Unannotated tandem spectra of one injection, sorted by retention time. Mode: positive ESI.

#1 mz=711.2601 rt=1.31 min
139.086: 36
162.890: 4
165.066: 16
167.082: 42
183.075: 6
197.093: 4
199.108: 32
210.123: 6
225.086: 6
227.103: 43
229.119: 15
245.113: 4
250.118: 7
268.129: 5
278.113: 19
296.124: 100
321.155: 56
326.171: 7
344.183: 34
349.150: 25
413.204: 64
478.195: 34
536.679: 4
595.272: 21
613.279: 7

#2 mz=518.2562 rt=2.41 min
86.097: 10
110.071: 2
209.052: 3
306.106: 39
322.172: 3
373.185: 12
375.234: 3
401.177: 3
419.191: 58
421.239: 3
518.255: 100

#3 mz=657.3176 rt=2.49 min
86.097: 3
201.123: 2
215.139: 2
230.077: 2
274.152: 4
316.162: 2
336.154: 2
362.169: 3
459.222: 10
510.270: 3
556.275: 23
595.323: 15
613.292: 3
639.312: 5
657.317: 100

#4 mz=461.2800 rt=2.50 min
110.071: 2
138.053: 4
154.084: 5
233.126: 4
251.136: 18
318.215: 8
346.211: 2
348.190: 5
364.221: 36
461.275: 100

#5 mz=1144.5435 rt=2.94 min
111.919: 4
159.051: 6
194.028: 4
234.918: 5
295.086: 4
298.183: 5
347.202: 5
359.205: 7
369.188: 40
430.140: 4
466.205: 5
501.248: 6
523.263: 17
589.532: 5
613.919: 4
763.514: 4
918.492: 5
1077.823: 5
1144.544: 100

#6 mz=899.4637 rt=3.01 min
404.156: 35
503.227: 6
798.413: 5
855.291: 5
855.437: 98
899.461: 100

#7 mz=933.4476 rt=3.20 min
79.916: 6
90.893: 5
273.119: 14
427.190: 12
443.771: 6
583.875: 7
655.324: 8
708.447: 8
766.990: 7
839.491: 7
891.866: 7
900.609: 8
933.446: 100

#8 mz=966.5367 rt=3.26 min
169.134: 15
263.139: 51
360.193: 100
360.234: 5
381.214: 5
409.210: 10

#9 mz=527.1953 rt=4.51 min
84.992: 4
119.919: 5
121.068: 6
169.017: 7
187.028: 73
205.037: 16
207.070: 28
213.044: 9
225.080: 87
243.092: 8
247.064: 65
251.096: 9
265.074: 52
266.943: 5
270.081: 6
296.841: 5
301.111: 43
319.121: 66
337.132: 10
345.138: 100
363.148: 21
379.159: 19
397.167: 24
401.089: 6
421.165: 6
423.187: 37
439.178: 52
441.196: 6

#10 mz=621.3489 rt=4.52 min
151.085: 27
176.993: 5
185.129: 6
195.004: 18
299.258: 18
305.087: 47
323.098: 100
621.349: 27

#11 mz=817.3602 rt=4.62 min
176.992: 11
195.003: 15
246.998: 4
321.035: 22
339.047: 10
501.304: 75
663.355: 22
725.322: 4
817.360: 100

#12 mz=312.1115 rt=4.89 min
167.060: 7
185.071: 100
213.066: 45
312.113: 75

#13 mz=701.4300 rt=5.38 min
81.070: 5
95.086: 6
120.966: 12
164.009: 12
176.992: 4
195.003: 100
507.441: 10
529.423: 5
538.492: 4
560.475: 6

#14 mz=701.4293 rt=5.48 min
81.070: 4
95.086: 5
120.966: 15
164.009: 15
195.003: 100
507.441: 11
538.491: 5
560.474: 5
701.424: 6

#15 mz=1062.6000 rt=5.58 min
134.862: 3
247.212: 3
272.842: 3
285.088: 4
288.960: 3
302.114: 3
338.188: 5
391.269: 5
409.228: 12
439.983: 4
461.987: 4
499.220: 6
513.847: 4
612.302: 5
662.292: 4
702.388: 5
725.381: 4
728.410: 4
818.416: 4
1044.561: 19
1056.011: 4
1062.613: 100

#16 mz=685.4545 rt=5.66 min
86.097: 100
183.113: 10
185.165: 4
199.181: 67
201.124: 32
215.104: 4
227.176: 58
229.119: 19
296.198: 7
328.186: 16
342.204: 9
395.264: 7
441.270: 21
554.352: 4
685.449: 31

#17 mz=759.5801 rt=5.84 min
87.033: 2
89.976: 2
104.860: 2
143.147: 2
169.918: 2
173.820: 2
345.373: 2
402.138: 2
423.199: 3
494.108: 3
535.326: 13
536.219: 3
647.451: 33
759.577: 100

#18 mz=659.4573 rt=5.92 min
76.872: 2
95.928: 2
108.858: 2
120.967: 3
122.098: 3
129.970: 2
139.124: 4
164.009: 2
217.205: 2
223.145: 24
269.150: 28
333.145: 3
335.268: 11
353.209: 14
381.275: 12
443.321: 4
465.332: 15
487.312: 3
547.336: 3
577.459: 12
599.442: 50
659.458: 100

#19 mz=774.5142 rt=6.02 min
237.192: 3
242.155: 13
260.165: 10
270.149: 11
288.160: 17
306.171: 4
316.156: 8
334.166: 12
352.178: 2
427.360: 2
542.345: 3
602.369: 4
714.495: 13
774.513: 100

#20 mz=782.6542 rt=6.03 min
163.076: 29
181.050: 60
207.066: 10
209.081: 30
221.963: 7
235.060: 13
253.072: 100
256.250: 6
261.108: 7
269.922: 8
271.082: 11
298.156: 7
339.412: 6
447.069: 10
671.277: 7

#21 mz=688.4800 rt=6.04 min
106.142: 1
195.003: 2
207.137: 1
216.139: 8
217.082: 2
231.157: 1
234.148: 5
244.134: 8
249.111: 2
250.910: 1
262.145: 2
272.130: 2
290.138: 3
305.170: 2
308.150: 7
380.431: 1
404.205: 5
433.256: 2
516.328: 11
531.837: 2
547.473: 2
576.351: 7
628.455: 11
688.478: 100

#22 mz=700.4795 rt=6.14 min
95.086: 1
120.966: 13
164.008: 19
173.061: 1
228.139: 3
229.123: 1
246.150: 4
256.134: 8
274.144: 6
292.155: 3
302.139: 4
317.175: 1
320.150: 14
416.206: 3
445.256: 1
528.330: 9
537.487: 7
559.468: 6
566.315: 1
584.395: 1
588.352: 4
640.455: 13
657.448: 5
700.478: 100

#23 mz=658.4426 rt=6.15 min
94.963: 5
104.005: 6
120.966: 70
164.009: 100
314.743: 8
495.443: 26
507.891: 7
517.422: 52
615.397: 22
658.437: 38

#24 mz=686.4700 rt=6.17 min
120.967: 100
164.009: 96
198.107: 16
397.720: 15
451.774: 18
501.897: 14
523.470: 19
545.456: 34
591.278: 15
653.509: 17
678.138: 17

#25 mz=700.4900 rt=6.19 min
81.070: 4
95.086: 6
107.977: 4
120.966: 87
164.009: 100
187.131: 5
228.139: 5
256.134: 6
320.149: 7
532.572: 5
537.489: 23
559.468: 34
640.465: 7
657.449: 29
700.480: 78

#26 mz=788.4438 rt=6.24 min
195.003: 28
201.102: 7
211.157: 6
259.913: 7
391.661: 7
581.653: 7
584.785: 6
676.327: 8
718.871: 6
720.452: 26
788.448: 100

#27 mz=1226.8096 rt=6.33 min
163.039: 12
203.107: 19
219.102: 18
219.174: 12
259.169: 100

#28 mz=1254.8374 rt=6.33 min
133.847: 5
163.039: 30
203.108: 10
219.103: 50
219.174: 13
259.170: 100
323.159: 38
324.162: 9
740.195: 7
1153.002: 7

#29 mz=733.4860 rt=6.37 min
189.092: 3
207.102: 4
217.087: 4
233.082: 8
235.097: 11
251.092: 3
279.086: 14
297.096: 12
350.789: 2
353.162: 2
416.030: 2
557.227: 2
561.340: 9
621.364: 3
673.464: 12
733.487: 100

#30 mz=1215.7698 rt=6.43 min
203.106: 5
219.175: 63
258.794: 5
259.169: 6
301.179: 6
369.202: 20
416.890: 6
656.000: 6
1215.766: 100

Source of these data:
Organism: Bacillus subtilis
Mass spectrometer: Q Exactive
Sample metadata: medium: LB
Data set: Bacilus subtilis fungus interaction II
Keywords: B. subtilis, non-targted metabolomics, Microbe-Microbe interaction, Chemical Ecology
